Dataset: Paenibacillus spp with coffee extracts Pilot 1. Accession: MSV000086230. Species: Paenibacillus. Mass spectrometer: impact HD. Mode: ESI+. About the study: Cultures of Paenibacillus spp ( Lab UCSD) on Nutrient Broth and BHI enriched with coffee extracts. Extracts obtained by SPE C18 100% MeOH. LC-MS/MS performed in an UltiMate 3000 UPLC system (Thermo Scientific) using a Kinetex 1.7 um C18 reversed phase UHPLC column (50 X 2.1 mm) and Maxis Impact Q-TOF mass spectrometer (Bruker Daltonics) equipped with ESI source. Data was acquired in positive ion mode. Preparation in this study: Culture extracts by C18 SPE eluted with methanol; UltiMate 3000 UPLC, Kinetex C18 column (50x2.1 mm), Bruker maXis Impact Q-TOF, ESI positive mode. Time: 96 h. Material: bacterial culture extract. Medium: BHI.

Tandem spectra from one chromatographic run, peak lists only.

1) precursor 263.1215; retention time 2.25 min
187.097[5]
170.069[4]
170.041[8]
160.083[5]
121.050[6]
120.046[100]
116.035[12]
103.017[14]
98.937[4]
93.030[2]
91.015[4]
86.020[2]
70.021[5]
68.004[3]

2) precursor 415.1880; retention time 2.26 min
407.194[24]
379.199[13]
335.077[9]
261.105[7]
244.121[33]
227.093[43]
185.068[9]
137.046[9]
136.044[100]
129.068[8]
119.013[7]
91.014[7]
86.056[7]
70.021[13]

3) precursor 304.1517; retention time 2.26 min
195.066[12]
188.045[48]
170.033[23]
159.063[100]
146.029[30]
144.050[41]
142.035[12]
136.044[10]
132.048[51]
130.033[23]
129.069[11]
120.047[9]
86.056[10]
70.020[16]

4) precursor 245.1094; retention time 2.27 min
183.075[13]
182.070[100]
172.085[94]
171.077[52]
170.069[38]
168.053[54]
167.045[63]
158.066[13]
157.059[52]
156.052[16]
146.029[11]
144.049[14]
131.040[12]
130.032[33]

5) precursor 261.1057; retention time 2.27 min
215.096[5]
187.097[12]
170.068[10]
170.041[21]
160.084[14]
121.049[4]
120.046[100]
116.951[5]
116.035[5]
103.017[12]
98.937[14]
91.014[3]
86.019[9]
68.005[4]

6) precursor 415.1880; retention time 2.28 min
407.196[23]
379.198[14]
377.091[16]
359.081[20]
335.080[35]
317.067[11]
292.972[14]
261.106[22]
244.121[40]
227.093[37]
155.051[11]
136.044[100]
129.069[13]
120.046[14]

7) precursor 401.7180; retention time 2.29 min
299.193[47]
281.181[25]
261.105[18]
244.110[100]
233.108[33]
227.081[21]
183.123[20]
181.107[25]
147.046[57]
136.044[53]
130.017[23]
129.069[27]
84.039[29]
70.021[46]

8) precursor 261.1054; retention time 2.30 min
215.094[5]
187.098[10]
170.069[12]
170.041[22]
160.084[14]
121.049[5]
120.046[100]
116.951[4]
116.036[3]
103.017[13]
98.937[11]
91.014[3]
86.019[11]
68.005[6]

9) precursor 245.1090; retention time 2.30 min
183.074[13]
182.070[100]
172.085[90]
171.076[50]
170.069[34]
168.053[55]
167.045[62]
158.066[12]
157.059[53]
156.051[14]
144.050[14]
131.039[12]
130.032[27]
86.056[19]

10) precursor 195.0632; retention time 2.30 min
195.063[29]
154.044[6]
150.939[5]
139.037[5]
138.035[100]
132.926[7]
124.078[4]
123.009[17]
120.046[5]
110.035[28]
109.003[4]
98.021[6]
83.019[7]
70.022[3]

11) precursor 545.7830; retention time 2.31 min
367.183[10]
366.681[20]
284.095[18]
283.089[100]
261.107[18]
260.105[52]
242.094[22]
204.082[14]
203.079[81]
169.105[9]
155.052[44]
136.042[11]
127.054[39]
70.021[19]

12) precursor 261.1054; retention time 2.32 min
215.096[7]
187.097[11]
170.069[11]
170.041[25]
160.084[14]
121.050[8]
120.046[100]
116.951[5]
114.019[4]
103.016[12]
98.937[12]
91.015[5]
86.019[12]
68.004[7]

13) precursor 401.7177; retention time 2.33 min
299.193[45]
281.181[27]
261.105[16]
244.109[100]
233.108[28]
227.081[27]
183.123[14]
181.107[23]
147.046[65]
136.044[45]
130.017[27]
129.069[24]
84.039[29]
70.021[29]

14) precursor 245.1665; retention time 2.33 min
182.070[100]
172.084[92]
171.077[46]
170.069[38]
168.053[54]
167.045[56]
158.066[14]
157.059[46]
156.051[16]
146.029[11]
144.049[15]
132.047[10]
130.032[30]
86.056[43]

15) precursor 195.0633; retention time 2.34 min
195.064[28]
154.044[6]
150.938[4]
139.038[7]
138.034[100]
132.925[5]
124.078[2]
123.008[18]
110.035[29]
109.003[7]
98.938[2]
83.018[8]
81.003[3]
70.021[5]

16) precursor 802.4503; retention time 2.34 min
802.449[62]
560.326[6]
559.322[17]
505.244[9]
504.241[35]
407.184[6]
396.250[5]
299.193[10]
283.088[19]
261.106[13]
245.112[10]
244.110[100]
233.108[5]
147.046[5]

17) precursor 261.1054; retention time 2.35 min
215.095[7]
187.098[14]
170.069[12]
170.041[24]
160.083[14]
121.049[5]
120.046[100]
116.951[4]
114.020[4]
103.017[12]
98.937[14]
91.014[5]
86.019[11]
68.005[7]

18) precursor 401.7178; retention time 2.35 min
299.193[39]
281.180[31]
261.105[18]
244.110[100]
233.108[29]
227.081[25]
183.124[15]
181.108[23]
147.046[70]
136.044[51]
130.017[28]
129.069[27]
84.039[28]
70.021[27]

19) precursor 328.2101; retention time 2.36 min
230.137[9]
229.134[100]
215.116[3]
197.104[3]
183.123[8]
169.106[10]
136.043[14]
129.069[3]
120.046[5]
98.021[4]
86.056[5]
84.040[3]
72.037[5]
70.021[35]

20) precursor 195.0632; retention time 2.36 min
195.064[26]
154.044[7]
150.939[5]
139.037[8]
138.034[100]
132.926[6]
123.009[17]
120.045[2]
110.034[27]
109.004[5]
83.019[8]
72.893[3]
70.021[3]

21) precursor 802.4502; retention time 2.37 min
802.449[67]
560.324[7]
559.323[20]
505.244[10]
504.242[33]
407.185[7]
299.193[11]
283.089[18]
281.183[7]
261.105[14]
245.114[14]
244.110[100]
233.109[7]
147.046[7]

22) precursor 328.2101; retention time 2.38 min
230.137[8]
229.133[100]
197.103[4]
183.123[8]
169.106[11]
136.043[6]
98.022[3]
86.056[4]
72.037[8]
70.021[35]

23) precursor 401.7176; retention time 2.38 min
299.192[42]
288.187[36]
281.181[28]
244.109[100]
233.108[30]
227.082[24]
183.124[21]
181.107[25]
147.046[69]
136.044[72]
130.017[28]
129.069[56]
84.040[33]
70.021[47]

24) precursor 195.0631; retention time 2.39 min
195.063[22]
154.044[8]
150.938[7]
139.036[6]
138.034[100]
132.927[7]
124.078[3]
123.009[17]
110.035[30]
109.004[6]
98.022[3]
83.019[7]
72.893[2]
70.021[4]

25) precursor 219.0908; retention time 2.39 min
152.978[5]
146.065[20]
134.965[10]
131.017[4]
130.034[4]
129.036[7]
128.025[14]
121.049[9]
120.046[100]
116.951[22]
112.999[15]
103.017[25]
98.937[47]
91.014[14]

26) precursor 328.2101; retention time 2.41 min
230.137[10]
229.133[100]
197.105[4]
183.123[7]
169.106[18]
136.044[3]
132.069[2]
98.022[3]
86.056[3]
72.037[8]
71.024[3]
70.021[42]

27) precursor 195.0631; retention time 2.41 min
195.063[29]
154.043[5]
150.939[6]
139.038[7]
138.034[100]
132.926[6]
123.009[17]
110.035[35]
109.003[6]
98.022[3]
83.019[8]
70.021[4]
69.001[2]

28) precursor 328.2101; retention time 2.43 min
231.146[2]
230.137[9]
229.134[100]
215.117[5]
197.104[4]
183.123[8]
169.106[27]
132.069[3]
120.046[3]
98.022[4]
86.056[5]
72.037[10]
71.024[3]
70.021[59]

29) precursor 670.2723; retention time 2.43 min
583.214[4]
504.241[17]
413.656[3]
413.156[7]
376.177[5]
282.090[5]
281.085[10]
280.081[100]
268.148[3]
261.105[18]
245.112[3]
244.110[50]
233.109[7]
203.079[3]

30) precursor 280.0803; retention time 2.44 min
280.078[10]
261.105[11]
233.111[7]
177.029[13]
170.039[9]
168.022[7]
129.069[22]
121.050[9]
120.046[100]
116.036[6]
103.017[6]
98.937[11]
91.014[8]
84.040[6]

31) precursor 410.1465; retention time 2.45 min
336.082[3]
335.079[27]
323.183[3]
317.067[12]
299.055[7]
282.092[3]
281.085[8]
280.080[100]
262.108[3]
261.105[21]
177.029[4]
136.045[4]
129.069[16]
120.046[12]

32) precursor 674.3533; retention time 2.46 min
505.244[5]
504.241[16]
407.184[5]
376.177[3]
280.080[5]
268.148[5]
261.106[14]
245.113[13]
244.110[100]
233.108[19]
227.081[4]
147.046[12]
143.087[3]
70.021[3]

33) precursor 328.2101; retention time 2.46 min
230.137[10]
229.134[100]
216.120[5]
215.116[33]
197.105[6]
183.124[9]
169.106[31]
129.069[8]
120.046[7]
110.035[4]
98.021[7]
86.056[11]
72.037[9]
70.021[65]

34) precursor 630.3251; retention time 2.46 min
630.324[24]
484.251[4]
391.188[10]
387.194[7]
369.181[8]
359.196[3]
337.174[3]
245.112[17]
244.110[100]
240.114[8]
227.081[7]
222.103[3]
147.046[19]
129.069[5]

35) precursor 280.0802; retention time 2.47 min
280.079[3]
261.105[3]
177.027[5]
170.042[3]
137.047[3]
136.044[6]
129.069[6]
121.050[11]
120.046[100]
107.012[3]
103.017[8]
98.937[8]
91.015[4]
86.055[4]

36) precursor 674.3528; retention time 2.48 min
505.244[5]
504.241[16]
407.184[5]
268.148[5]
261.105[11]
245.113[14]
244.110[100]
234.111[2]
233.108[17]
227.082[5]
171.085[3]
147.046[13]
143.087[3]
70.021[3]

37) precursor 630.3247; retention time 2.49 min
630.324[21]
484.250[4]
391.189[10]
387.193[8]
369.181[8]
337.175[3]
245.112[16]
244.110[100]
240.115[8]
227.082[6]
222.102[4]
147.046[19]
130.017[3]
129.070[6]

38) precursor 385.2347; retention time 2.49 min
272.143[20]
255.115[4]
226.134[3]
216.120[10]
215.117[100]
171.085[4]
169.106[8]
156.055[3]
155.052[41]
143.087[4]
128.056[3]
127.053[42]
86.056[8]
70.021[18]

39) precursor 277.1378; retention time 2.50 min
204.115[8]
171.085[10]
137.047[5]
136.044[68]
121.050[5]
121.030[6]
120.046[100]
119.014[10]
107.012[41]
103.017[9]
98.938[10]
91.015[11]
86.055[17]
84.003[7]

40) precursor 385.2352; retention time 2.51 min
272.143[19]
255.115[4]
226.134[3]
216.120[9]
215.117[100]
171.085[4]
169.106[9]
156.055[3]
155.052[42]
143.087[4]
128.056[3]
127.053[47]
86.056[10]
70.021[24]

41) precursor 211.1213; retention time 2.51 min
211.121[29]
194.092[4]
183.123[25]
155.125[15]
155.050[9]
154.044[100]
153.036[14]
138.096[45]
137.040[5]
127.053[4]
114.056[10]
98.021[27]
86.056[23]
70.021[30]

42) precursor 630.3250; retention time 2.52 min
630.323[20]
614.296[30]
518.235[29]
403.167[11]
375.171[11]
358.143[11]
272.118[39]
255.090[32]
245.112[14]
244.110[100]
229.134[41]
227.091[22]
183.098[15]
147.046[19]

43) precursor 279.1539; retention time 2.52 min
171.086[4]
166.058[9]
136.044[27]
121.049[7]
120.046[100]
119.014[7]
116.951[6]
107.012[18]
103.017[7]
98.937[10]
91.014[6]
86.056[85]
84.003[4]
69.025[7]

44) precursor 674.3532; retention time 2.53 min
672.336[20]
505.232[12]
504.240[21]
376.177[17]
351.190[11]
261.106[50]
245.094[46]
244.109[100]
233.108[59]
229.134[14]
171.048[18]
155.053[12]
147.046[12]
129.069[17]

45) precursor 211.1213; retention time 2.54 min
211.121[24]
183.123[21]
155.125[14]
155.048[9]
154.044[100]
153.036[16]
138.096[44]
137.039[6]
126.045[4]
114.056[10]
111.990[5]
98.021[29]
86.056[26]
70.021[40]

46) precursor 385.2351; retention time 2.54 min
272.143[20]
255.116[4]
216.120[9]
215.117[100]
171.086[4]
169.106[8]
156.055[3]
155.052[42]
143.087[4]
128.056[3]
127.053[46]
110.035[3]
86.056[11]
70.021[26]

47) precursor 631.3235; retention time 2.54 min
631.323[100]
615.299[5]
614.297[14]
518.236[14]
403.167[5]
386.140[5]
375.170[5]
272.118[21]
255.090[18]
229.134[23]
227.092[10]
213.065[5]
183.099[8]
157.079[5]

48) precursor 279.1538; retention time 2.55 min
166.058[9]
130.016[6]
121.049[7]
120.046[89]
116.951[7]
110.035[7]
107.013[9]
103.017[9]
98.937[20]
86.056[100]
84.040[9]
84.003[9]
70.021[10]
69.025[8]

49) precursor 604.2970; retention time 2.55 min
604.296[41]
490.233[24]
489.229[77]
441.227[26]
360.181[39]
326.158[86]
262.109[19]
261.105[100]
233.108[73]
227.082[83]
197.104[66]
169.106[67]
136.044[52]
116.036[19]

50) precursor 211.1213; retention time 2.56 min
211.121[24]
183.123[23]
155.125[13]
155.049[7]
154.044[100]
153.036[19]
138.096[48]
137.039[5]
127.053[4]
114.055[11]
111.991[5]
98.022[32]
86.056[25]
70.021[41]

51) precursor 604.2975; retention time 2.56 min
604.296[46]
490.232[23]
489.229[80]
461.233[18]
441.227[27]
360.181[41]
326.158[92]
261.105[100]
233.108[70]
227.081[90]
197.104[70]
169.106[71]
136.044[60]
116.035[18]

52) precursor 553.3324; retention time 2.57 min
553.332[9]
310.197[5]
245.095[30]
244.110[100]
227.081[7]
212.125[4]
211.121[27]
183.123[18]
169.106[4]
147.046[22]
136.044[8]
130.017[4]
120.046[7]
70.021[8]

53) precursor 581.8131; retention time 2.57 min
555.287[38]
497.758[15]
497.258[58]
496.756[100]
412.220[19]
411.719[40]
353.207[28]
345.122[13]
268.112[13]
183.124[37]
171.049[38]
155.052[16]
143.087[34]
143.050[13]

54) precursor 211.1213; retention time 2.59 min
211.122[32]
183.123[23]
166.095[5]
155.125[14]
155.049[8]
154.044[100]
153.036[19]
138.096[49]
127.053[5]
114.056[17]
111.990[5]
98.021[33]
86.056[21]
70.021[52]

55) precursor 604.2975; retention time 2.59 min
604.296[38]
490.234[20]
489.229[71]
441.227[25]
360.181[40]
327.161[18]
326.158[89]
261.105[100]
233.108[74]
227.081[84]
197.105[69]
169.106[68]
136.044[58]
116.035[18]

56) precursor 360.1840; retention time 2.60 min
230.136[9]
229.134[100]
217.111[6]
201.081[5]
188.045[4]
183.123[8]
181.071[6]
153.072[4]
129.069[4]
120.046[11]
116.035[6]
110.035[5]
104.015[20]
70.021[30]

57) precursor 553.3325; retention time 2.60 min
283.127[14]
246.097[14]
245.094[100]
244.109[70]
211.121[24]
183.123[20]
171.050[9]
155.052[9]
147.046[18]
136.044[35]
129.069[8]
127.053[8]
120.046[32]
70.021[16]

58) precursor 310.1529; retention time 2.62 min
300.156[11]
245.149[11]
245.110[13]
244.146[100]
226.134[16]
217.112[41]
147.083[50]
130.053[24]
129.069[28]
120.046[28]
104.016[25]
98.937[7]
84.040[16]
70.021[35]

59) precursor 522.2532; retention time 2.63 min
345.121[10]
327.110[8]
303.159[14]
302.156[100]
211.122[4]
193.073[24]
189.098[17]
172.052[5]
171.049[52]
143.051[31]
136.044[29]
129.069[4]
86.056[4]
86.019[28]

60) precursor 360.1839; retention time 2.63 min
229.133[100]
212.069[8]
188.045[16]
183.123[7]
183.087[8]
169.106[60]
166.058[12]
143.087[9]
141.071[9]
120.047[16]
110.035[11]
104.016[24]
86.056[16]
70.021[49]

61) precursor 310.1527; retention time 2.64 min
300.156[11]
245.109[12]
244.146[100]
226.134[15]
217.112[43]
147.083[45]
130.053[24]
129.069[30]
120.046[23]
116.950[11]
104.015[28]
98.937[26]
84.039[11]
70.021[34]

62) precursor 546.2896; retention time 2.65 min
376.176[14]
344.179[15]
279.118[19]
262.108[9]
261.105[47]
257.115[8]
234.111[17]
233.108[100]
211.122[13]
171.085[6]
143.087[14]
136.044[15]
116.035[10]
70.021[12]

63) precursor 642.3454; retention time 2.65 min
473.238[24]
472.235[99]
455.209[16]
375.177[10]
357.165[17]
356.152[9]
355.150[44]
314.156[7]
258.090[7]
227.100[14]
226.097[100]
198.100[24]
115.051[16]
70.021[10]

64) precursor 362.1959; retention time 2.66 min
263.120[28]
251.118[15]
230.136[13]
229.134[100]
211.123[25]
169.106[80]
166.059[12]
129.069[16]
120.046[30]
110.035[13]
104.015[24]
86.056[19]
72.038[11]
70.021[89]

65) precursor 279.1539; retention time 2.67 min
204.115[2]
166.058[3]
136.044[6]
121.050[5]
120.046[100]
107.012[5]
103.017[11]
93.030[2]
91.015[2]
86.056[13]

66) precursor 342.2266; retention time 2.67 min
230.137[8]
229.134[100]
211.121[3]
183.124[11]
98.022[2]
86.056[12]
70.021[27]

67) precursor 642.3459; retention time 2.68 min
473.238[23]
472.235[84]
455.210[15]
375.180[10]
357.164[21]
356.151[9]
355.150[41]
314.157[22]
227.101[14]
226.098[100]
217.096[20]
198.100[25]
115.051[20]
70.021[15]

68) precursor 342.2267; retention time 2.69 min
230.137[9]
229.134[100]
211.123[3]
183.123[15]
132.069[2]
110.035[3]
98.022[3]
86.056[17]
70.021[32]

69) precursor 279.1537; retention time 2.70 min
229.134[5]
204.114[6]
136.043[20]
129.069[20]
121.049[8]
120.046[100]
119.014[4]
107.012[12]
103.017[13]
98.937[7]
91.015[4]
86.056[14]
84.040[11]
70.021[5]

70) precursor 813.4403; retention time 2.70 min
813.441[21]
598.325[26]
597.322[60]
529.303[35]
528.298[94]
440.243[18]
318.153[56]
313.181[18]
312.179[100]
294.166[21]
244.111[52]
217.097[57]
211.121[37]
183.123[26]

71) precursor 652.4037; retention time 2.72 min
441.247[3]
440.244[12]
409.273[4]
311.202[3]
310.199[14]
245.113[14]
244.110[100]
227.082[4]
213.137[13]
197.104[10]
185.139[7]
169.106[17]
147.046[12]
70.021[3]

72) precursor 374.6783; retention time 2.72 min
245.149[12]
245.109[11]
244.146[100]
233.075[19]
226.134[15]
217.111[32]
185.067[44]
168.056[8]
167.054[96]
147.082[30]
130.053[13]
129.069[18]
120.046[11]
70.021[17]

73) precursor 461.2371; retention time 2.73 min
233.075[2]
230.137[12]
229.134[100]
205.077[22]
183.123[5]
158.071[4]
157.068[51]
120.046[3]
113.035[3]
112.040[2]
104.016[4]
101.033[6]
70.021[15]

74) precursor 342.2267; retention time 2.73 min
323.152[8]
319.082[16]
301.072[8]
230.138[7]
229.134[87]
211.122[8]
184.126[7]
183.124[100]
129.069[6]
120.046[10]
110.035[22]
86.055[40]
84.040[12]
70.021[89]

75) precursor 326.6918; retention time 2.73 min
245.113[9]
244.110[100]
227.082[30]
213.137[29]
211.121[10]
197.104[17]
185.139[52]
183.124[9]
169.106[62]
147.046[68]
130.017[36]
86.056[27]
72.037[18]
70.021[37]

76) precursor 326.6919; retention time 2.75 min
245.113[11]
244.110[100]
227.082[32]
213.137[27]
211.121[11]
197.104[18]
185.139[54]
183.124[10]
169.106[63]
147.046[70]
130.017[37]
86.056[32]
72.037[20]
70.021[42]

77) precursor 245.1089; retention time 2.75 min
245.109[8]
217.111[6]
172.085[19]
155.047[6]
154.044[100]
153.036[12]
148.045[4]
137.039[4]
126.045[4]
120.046[52]
111.991[3]
103.017[8]
98.022[5]
70.021[15]

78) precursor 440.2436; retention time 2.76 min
317.046[20]
286.160[34]
276.190[14]
245.109[40]
244.111[33]
206.094[100]
205.111[17]
169.106[15]
155.051[19]
147.046[16]
129.069[40]
120.047[33]
110.036[15]
70.021[23]

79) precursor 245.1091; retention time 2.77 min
245.109[6]
217.111[5]
172.085[17]
160.084[4]
155.047[5]
154.044[100]
153.036[14]
137.039[4]
126.045[4]
125.037[4]
120.046[56]
103.017[10]
98.021[6]
70.021[19]

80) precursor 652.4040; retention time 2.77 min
440.244[10]
409.271[5]
311.202[3]
310.198[14]
245.112[14]
244.110[100]
229.133[3]
227.082[5]
213.138[15]
197.104[13]
185.139[9]
169.106[18]
147.046[14]
70.021[5]

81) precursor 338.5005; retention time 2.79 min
266.143[11]
244.146[52]
229.134[24]
217.110[14]
183.123[14]
166.059[14]
147.082[29]
130.053[15]
129.069[31]
120.046[39]
110.035[100]
86.055[13]
84.040[22]
70.021[37]

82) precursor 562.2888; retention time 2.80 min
360.184[6]
316.119[4]
230.137[14]
229.134[100]
203.079[13]
186.070[2]
185.067[23]
183.123[2]
175.081[12]
157.068[3]
141.034[4]
130.053[7]
104.015[13]
70.021[8]

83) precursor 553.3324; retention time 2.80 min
553.332[17]
440.243[14]
383.219[11]
357.201[8]
343.186[10]
325.174[16]
309.131[14]
230.137[14]
229.134[100]
212.081[35]
211.122[14]
184.083[8]
183.123[10]
70.021[10]

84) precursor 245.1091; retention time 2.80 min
172.085[19]
160.083[15]
159.065[12]
154.044[100]
153.035[13]
152.027[8]
146.029[10]
132.048[9]
130.032[10]
120.046[74]
103.017[12]
98.022[13]
91.016[8]
70.021[16]

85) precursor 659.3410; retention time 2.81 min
490.232[4]
489.230[13]
415.227[3]
392.173[6]
387.230[3]
316.151[2]
268.148[9]
246.098[13]
245.094[100]
218.115[4]
217.112[24]
171.086[4]
169.070[3]
70.021[5]

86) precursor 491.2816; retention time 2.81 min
236.127[3]
235.124[15]
230.137[14]
229.134[100]
183.123[4]
137.047[5]
136.044[45]
70.021[11]

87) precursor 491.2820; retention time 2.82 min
246.112[4]
245.109[28]
236.127[3]
235.124[16]
230.137[14]
229.134[100]
217.112[3]
183.124[4]
137.047[5]
136.044[54]
120.046[6]
70.021[18]

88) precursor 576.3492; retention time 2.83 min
576.349[15]
461.281[13]
326.195[35]
252.135[13]
251.132[81]
229.134[12]
224.137[14]
223.134[100]
212.125[9]
211.122[74]
183.124[66]
178.108[22]
116.035[14]
110.035[36]

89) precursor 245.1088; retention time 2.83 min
245.109[7]
217.112[6]
172.085[17]
155.047[6]
154.044[100]
153.036[14]
137.039[3]
126.045[4]
121.050[5]
120.046[87]
111.991[3]
103.017[10]
98.022[23]
70.021[16]

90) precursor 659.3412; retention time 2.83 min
490.232[4]
489.228[14]
415.225[3]
392.172[5]
387.228[3]
316.151[2]
268.148[9]
246.098[12]
245.094[100]
218.115[4]
217.112[22]
171.086[4]
169.070[3]
70.021[5]

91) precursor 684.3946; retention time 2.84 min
681.323[13]
470.255[8]
455.280[9]
356.207[41]
254.131[16]
244.117[15]
243.115[96]
231.096[12]
230.092[100]
217.096[23]
215.117[19]
213.064[8]
155.052[11]
86.056[10]
